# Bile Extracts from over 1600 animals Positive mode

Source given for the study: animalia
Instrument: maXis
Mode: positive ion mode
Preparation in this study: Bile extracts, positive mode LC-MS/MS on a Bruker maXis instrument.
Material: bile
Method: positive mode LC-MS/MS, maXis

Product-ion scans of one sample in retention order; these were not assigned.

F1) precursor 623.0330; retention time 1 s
mz: 287.9471,289.9430,331.9530,351.9578,393.9705,395.9695,413.9757,415.9733,455.9857,457.9819,475.9940,477.9896,478.9824,540.0063,541.0103,558.0175,559.0180,623.0325
Int.: 52,78,109,96,245,47,137,160,203,79,228,458,52,999,121,303,50,998

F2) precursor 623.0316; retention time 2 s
mz: 289.9404,290.9267,291.9350,331.9525,351.9606,393.9693,395.9686,413.9739,415.9718,455.9860,457.9850,475.9931,477.9893,478.9863,540.0063,541.0104,558.0154,623.0301
Int.: 82,58,57,121,87,251,57,159,132,227,71,235,464,57,999,139,388,970

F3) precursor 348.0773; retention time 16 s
mz: 104.1053,198.9600,198.9764,221.0172,222.0177,280.0883
Int.: 160,46,48,999,40,201

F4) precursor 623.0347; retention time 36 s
mz: 331.9543,333.9494,349.9643,351.9611,353.9576,373.9641,393.9678,413.9733,415.9716,455.9895,457.9864,475.9952,477.9900,478.9889,540.0072,541.0086,558.0159,623.0350
Int.: 104,54,54,88,65,66,262,133,164,229,79,208,463,61,999,131,320,966

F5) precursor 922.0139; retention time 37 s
mz: 104.0964,104.1098,280.0925,301.1420,565.9206,645.0073,677.9624,742.0371,790.0103,791.0049,922.0187
Int.: 30,47,31,102,16,20,23,15,29,17,999

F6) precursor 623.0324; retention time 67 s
mz: 289.9404,291.9372,331.9528,351.9577,353.9576,393.9679,395.9646,413.9742,415.9732,455.9855,457.9781,475.9967,477.9887,478.9812,540.0051,541.0107,558.0170,623.0312
Int.: 82,62,137,93,54,249,53,160,139,227,67,228,413,51,999,143,312,889

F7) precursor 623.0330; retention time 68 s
mz: 289.9446,290.9283,331.9508,351.9596,353.9564,373.9661,393.9693,413.9738,415.9736,455.9879,457.9853,475.9919,477.9900,478.9862,540.0045,541.0033,558.0165,623.0328
Int.: 81,63,119,113,66,52,240,166,142,221,91,244,392,51,999,98,328,970

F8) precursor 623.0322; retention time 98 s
mz: 289.9439,291.9400,329.9586,331.9519,351.9586,393.9683,395.9692,413.9754,415.9727,455.9893,457.9861,475.9929,477.9890,540.0049,541.0070,558.0172,559.0251,623.0311
Int.: 70,50,55,123,81,248,53,147,141,214,61,260,375,999,134,346,54,852

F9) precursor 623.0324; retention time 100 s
mz: 125.9913,287.9495,289.9453,291.9388,331.9526,351.9587,393.9686,413.9761,415.9715,455.9866,457.9877,475.9936,477.9872,478.9837,540.0048,541.0105,558.0168,623.0322
Int.: 56,57,114,62,133,80,294,181,185,210,55,243,415,71,999,102,351,920

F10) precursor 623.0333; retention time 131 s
mz: 287.9469,289.9445,331.9531,351.9600,352.9478,393.9697,395.9615,413.9764,415.9675,455.9864,457.9853,475.9937,477.9886,478.9879,540.0068,541.0101,558.0185,623.0325
Int.: 56,91,115,124,56,259,60,199,158,194,69,256,415,56,999,120,342,911

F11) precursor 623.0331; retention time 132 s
mz: 269.9346,289.9413,290.9260,291.9410,331.9540,333.9478,351.9600,353.9514,393.9691,413.9762,415.9727,455.9872,475.9933,477.9904,540.0061,541.0106,558.0174,623.0331
Int.: 53,72,65,52,139,49,96,57,269,127,144,230,199,391,999,118,333,831

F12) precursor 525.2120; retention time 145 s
mz: 337.1137,349.1802,350.1517,350.1840,525.2156
Int.: 54,999,60,199,103

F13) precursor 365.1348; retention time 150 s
mz: 207.0511,233.0714,305.1540,306.1597,339.2135,363.1615,365.1325
Int.: 41,80,320,65,59,999,155

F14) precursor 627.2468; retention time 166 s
mz: 393.2096,451.2136,452.2167,453.2120,627.2466
Int.: 52,999,199,56,109

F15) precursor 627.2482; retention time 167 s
mz: 393.2073,451.2133,452.2172,453.2168,627.2479
Int.: 58,999,195,51,111

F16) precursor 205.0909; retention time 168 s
mz: 100.9938,118.9973,126.0455,137.0116,139.0506,141.0029,145.0151,160.9967,161.0164,161.0662,163.0046,163.0280,181.0377,182.0449,183.0753,189.0414,199.0372,205.0919
Int.: 125,121,186,178,193,116,275,150,117,805,171,962,999,102,842,401,105,661

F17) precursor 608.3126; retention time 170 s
mz: 103.0392,131.0712,133.0859,134.0883,141.0217,175.0959,177.1118,178.1113,207.1234,221.1372,265.1700,283.1654,371.2266,415.2569,416.2606,429.2316,437.2332
Int.: 245,82,999,57,65,74,471,42,44,149,40,54,83,504,128,48,287

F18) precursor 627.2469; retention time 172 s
mz: 393.2099,451.2134,452.2175,627.2472
Int.: 55,999,208,114

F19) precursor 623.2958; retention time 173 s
mz: 103.0387,133.0856,289.9396,331.9504,351.9630,393.2072,393.9701,413.9752,415.9728,429.2313,451.2149,455.9878,457.9796,475.9951,477.9915,540.0067,541.0111,558.0171
Int.: 132,100,57,79,83,55,176,104,129,72,999,130,59,165,309,728,98,241

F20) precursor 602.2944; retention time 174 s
mz: 426.2625,427.2655,602.2955
Int.: 999,264,889

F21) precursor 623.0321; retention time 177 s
mz: 287.9441,289.9412,331.9548,333.9497,351.9557,393.9673,413.9786,415.9701,451.2093,455.9880,457.9783,475.9930,477.9883,525.2791,540.0035,541.0044,558.0126,623.0312
Int.: 52,80,113,44,81,210,138,112,97,227,59,230,390,59,999,112,310,859

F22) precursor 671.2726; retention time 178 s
mz: 495.2392,496.2423,497.2446,671.2737
Int.: 999,215,49,165

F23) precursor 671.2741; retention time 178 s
mz: 437.2385,495.2395,496.2441,671.2730
Int.: 42,999,195,114

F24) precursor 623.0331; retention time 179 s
mz: 289.9406,329.9570,331.9542,351.9590,353.9528,393.9706,413.9777,415.9690,451.2172,455.9879,457.9864,475.9956,477.9888,525.2911,540.0073,541.0100,558.0163,623.0307
Int.: 70,57,111,85,69,244,169,125,73,229,73,225,403,63,999,122,322,958

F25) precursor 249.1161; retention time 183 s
mz: 137.0106,145.0126,161.0647,163.0278,174.0749,181.0366,183.0571,183.0761,189.0369,189.0483,193.0621,205.0916,207.0506,225.0651,227.1057,233.0710,234.0698,249.1168
Int.: 92,130,287,311,169,575,105,195,121,129,135,191,999,309,453,447,104,646

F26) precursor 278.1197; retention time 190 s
mz: 95.0858,136.0465,146.0483,149.0240,150.0250,161.0652,167.0317,174.0707,181.0628,189.0462,195.0452,204.0498,205.0803,207.0483,227.1066,233.0720,239.0820,251.0759
Int.: 79,58,124,999,77,82,92,91,94,59,78,82,63,72,82,122,64,136

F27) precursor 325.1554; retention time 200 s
mz: 136.0755,153.0710,164.0712,165.0728,182.0827,183.0842,233.0356
Int.: 201,67,999,74,230,46,67

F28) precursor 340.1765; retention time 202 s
mz: 105.0309,122.0574,133.0880,163.0514,163.0705,165.0728,181.0430,189.0373,251.0808,252.0836,275.1039,277.0574,299.2826,316.1495,331.1766,337.6681,338.1757,340.1789
Int.: 479,257,999,295,721,270,281,333,819,250,302,284,475,465,312,267,361,864

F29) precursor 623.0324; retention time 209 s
mz: 287.9470,289.9436,331.9567,351.9528,353.9547,393.9693,395.9692,413.9757,415.9709,455.9873,457.9786,475.9955,477.9890,478.9852,540.0056,541.0084,558.0166,623.0323
Int.: 62,63,103,84,74,261,60,179,148,224,80,231,396,65,999,137,360,921

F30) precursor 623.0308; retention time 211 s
mz: 125.9923,269.9350,287.9478,289.9463,331.9513,351.9639,393.9703,413.9752,415.9719,455.9885,457.9870,475.9922,477.9860,478.9807,540.0051,541.0109,558.0110,623.0324
Int.: 68,68,54,101,147,96,276,169,183,226,61,302,412,61,999,129,334,964
